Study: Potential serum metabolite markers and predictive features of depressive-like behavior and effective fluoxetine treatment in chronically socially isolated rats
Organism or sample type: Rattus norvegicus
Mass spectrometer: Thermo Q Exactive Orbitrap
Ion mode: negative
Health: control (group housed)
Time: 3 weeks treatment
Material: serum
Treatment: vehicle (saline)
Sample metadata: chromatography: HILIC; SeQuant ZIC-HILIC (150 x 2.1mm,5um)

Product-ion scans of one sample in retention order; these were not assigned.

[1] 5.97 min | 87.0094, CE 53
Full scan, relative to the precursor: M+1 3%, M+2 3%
Top (above 50% of base peak) | 87.009
High (15-50%) | 72.623 / 67.868 / 67.234
Mid (4-15%) | 50.816 / 63.195

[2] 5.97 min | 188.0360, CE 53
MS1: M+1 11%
Top (above 50% of base peak) | 144.047
Mid (4-15%) | 91.974 / 132.553 / 170.567 / 103.884 / 94.827 / 107.222

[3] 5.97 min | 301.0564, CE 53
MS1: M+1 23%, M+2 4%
Top (above 50% of base peak) | 301.058 / 91.973 / 59.014 / 91.977 / 71.014 / 100.002
High (15-50%) | 69.897

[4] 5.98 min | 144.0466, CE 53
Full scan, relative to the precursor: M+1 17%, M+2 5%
Top (above 50% of base peak) | 144.047
Mid (4-15%) | 99.778 / 92.138 / 72.115 / 65.998

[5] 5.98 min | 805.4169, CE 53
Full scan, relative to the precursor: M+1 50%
Top (above 50% of base peak) | 512.270 / 79.958
High (15-50%) | 91.974 / 528.914 / 310.668 / 357.876 / 760.247 / 272.776
Mid (4-15%) | 111.069 / 312.233 / 91.023

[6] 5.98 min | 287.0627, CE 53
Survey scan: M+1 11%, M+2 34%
Top (above 50% of base peak) | 250.969 / 68.892 / 118.072 / 63.067

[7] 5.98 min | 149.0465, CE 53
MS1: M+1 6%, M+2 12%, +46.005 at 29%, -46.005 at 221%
Top (above 50% of base peak) | 134.281 / 63.883 / 125.603 / 56.905 / 55.712

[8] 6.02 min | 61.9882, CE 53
Top (above 50% of base peak) | 61.988

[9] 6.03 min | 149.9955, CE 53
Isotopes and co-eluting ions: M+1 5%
Top (above 50% of base peak) | 106.005 / 102.977 / 142.183 / 81.359 / 119.342 / 68.352 / 52.796

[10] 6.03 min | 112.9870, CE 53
Top (above 50% of base peak) | 68.996
High (15-50%) | 91.974
Mid (4-15%) | 57.084 / 84.020 / 111.133 / 83.009

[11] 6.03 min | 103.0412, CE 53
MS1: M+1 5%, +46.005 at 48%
Top (above 50% of base peak) | 59.014 / 103.041 / 57.034 / 73.030
High (15-50%) | 77.043 / 78.993

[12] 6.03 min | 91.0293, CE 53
Top (above 50% of base peak) | 91.029
High (15-50%) | 51.231
